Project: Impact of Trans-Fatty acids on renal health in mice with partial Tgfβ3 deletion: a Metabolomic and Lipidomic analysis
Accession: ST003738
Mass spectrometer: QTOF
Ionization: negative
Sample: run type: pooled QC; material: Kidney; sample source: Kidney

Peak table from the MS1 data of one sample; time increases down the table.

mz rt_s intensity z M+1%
415.192 206 1.0e3 - -
430.166 206 1.0e3 - -
184.950 207 1.6e3 - -
297.244 207 1.6e3 - -
295.228 207 9.5e2 - -
466.162 207 9.3e2 - -
464.163 208 1.4e3 - -
445.239 209 1.7e3 - -
634.370 209 1.3e3 - -
667.306 209 9.6e2 - -
210.950 210 2.4e3 - -
738.454 210 1.2e3 - -
466.330 211 2.4e3 - -
592.361 211 1.6e3 - -
292.983 211 1.1e3 - -
417.241 212 1.4e3 - -
658.024 212 9.6e2 - -
299.027 213 1.6e3 - -
409.261 213 1.4e3 - -
666.006 214 1.3e3 1 47
636.387 214 1.2e3 - -
530.286 215 1.4e3 - -
652.383 216 2.9e3 1 29
668.413 216 1.3e3 - -
606.376 216 1.1e3 - -
473.310 217 2.0e3 1 27
628.365 217 9.1e2 - -
569.365 218 3.7e3 - -
464.311 218 1.4e3 1 40
94.918 218 9.4e2 - -
806.216 219 3.6e3 - -
471.256 219 2.0e3 1 29
131.897 219 1.1e3 - -
401.291 219 1.0e3 - -
501.211 220 2.0e3 1 28
244.973 220 1.5e3 - -
594.341 221 2.9e3 1 31
638.401 221 1.1e3 - -
435.251 221 9.6e2 - -
508.341 222 1.9e3 - -
151.923 222 1.5e3 - -
296.991 222 9.1e2 - -
807.219 223 2.0e3 - -
596.357 225 3.0e3 1 44
152.903 225 1.3e3 - -
662.402 226 1.0e3 - -
511.304 227 1.6e3 1 34
449.268 227 1.3e3 - -
518.161 228 1.4e3 - -
283.007 228 9.5e2 - -
578.346 229 2.7e3 1 33
395.220 229 2.4e3 1 28
504.183 229 2.2e3 - -
463.209 229 2.1e3 - -
473.163 229 1.7e3 - -
489.207 229 1.4e3 - -
461.212 229 1.3e3 - -
666.218 229 1.0e3 - -
283.243 229 9.1e2 - -
666.398 230 3.8e3 1 35
570.280 230 1.2e3 - -
596.279 230 1.0e3 - -
580.234 231 3.2e3 1 30
578.284 231 1.9e3 1 38
684.410 231 1.8e3 1 48
616.283 231 1.4e3 - -
579.227 231 1.3e3 - -
611.256 231 1.2e3 - -
610.268 231 1.2e3 - -
78.959 231 9.0e2 - -
625.233 232 2.1e3 1 44
439.134 232 1.3e3 - -
465.207 233 2.6e3 1 36
568.196 233 1.8e3 1 46
480.151 233 1.7e3 - -
451.228 233 1.6e3 - -
642.217 233 1.4e3 - -
508.213 233 1.3e3 - -
482.148 233 1.2e3 - -
558.160 233 9.4e2 - -
450.299 233 9.1e2 - -
196.038 233 8.9e2 - -
415.211 234 3.8e3 1 24
449.163 234 3.4e3 1 32
471.254 234 3.4e3 1 23
437.213 234 3.0e3 1 35
494.161 234 2.8e3 1 34
425.163 234 2.4e3 - -
433.191 234 2.0e3 - -
618.217 234 1.5e3 1 47
446.155 234 1.1e3 - -
484.135 234 1.1e3 - -
505.203 234 1.1e3 - -
403.158 234 9.6e2 - -
758.442 234 9.2e2 - -
379.158 234 9.0e2 - -
456.182 235 3.5e3 1 38
470.159 235 3.0e3 1 29
413.212 235 2.9e3 1 29
698.425 235 2.5e3 1 56
